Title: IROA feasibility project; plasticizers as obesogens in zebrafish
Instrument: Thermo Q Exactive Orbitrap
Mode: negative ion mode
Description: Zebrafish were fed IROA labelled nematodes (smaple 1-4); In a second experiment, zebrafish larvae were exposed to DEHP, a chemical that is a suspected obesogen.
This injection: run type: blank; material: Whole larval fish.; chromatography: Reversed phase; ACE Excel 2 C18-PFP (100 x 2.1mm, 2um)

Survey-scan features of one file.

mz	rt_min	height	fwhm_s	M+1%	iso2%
176.952	8.40	2.0e4	23	-	-
317.123	8.41	8.6e4	3	15	-
226.966	8.41	1.9e4	21	-	-
164.957	8.41	7.5e4	50	-	-
104.954	8.42	6.8e4	22	-	-
215.093	8.42	4.2e4	2	-	-
259.155	8.42	2.6e4	2	-	-
226.928	8.42	2.2e4	21	-	-
90.998	8.42	1.8e4	4	-	-
185.082	8.43	6.2e4	3	8	-
207.012	8.43	2.1e4	2	-	-
130.965	8.43	1.9e4	22	-	-
217.108	8.44	3.3e4	3	-	-
160.976	8.44	1.8e4	21	-	-
176.960	8.44	4.0e4	23	-	-
255.087	8.44	1.8e4	6	-	-
243.087	8.45	1.8e4	4	-	-
92.025	8.45	4.7e4	3	-	-
316.947	8.45	4.0e4	20	-	-
187.097	8.45	3.6e4	7	-	-
375.166	8.45	3.2e4	4	-	-
329.161	8.45	2.4e4	4	-	-
441.247	8.45	1.9e4	2	-	-
248.960	8.45	1.0e5	21	7	-
166.924	8.45	6.6e4	22	-	-
446.906	8.45	1.9e4	20	-	-
514.894	8.45	1.7e4	16	-	-
365.137	8.46	2.6e4	4	-	-
238.931	8.47	2.5e4	20	-	-
259.155	8.47	3.5e4	2	-	-
90.998	8.47	2.0e4	3	-	-
231.124	8.48	1.7e4	2	-	-
329.125	8.48	1.9e4	2	-	-
170.871	8.49	3.2e4	1	-	-
160.842	8.50	1.8e5	1	-	-
162.839	8.50	1.8e5	1	-	-
164.836	8.50	4.8e4	1	-	-
168.836	8.50	1.9e4	1	-	-
273.098	8.50	3.9e4	2	-	-
312.025	8.50	3.4e4	2	-	-
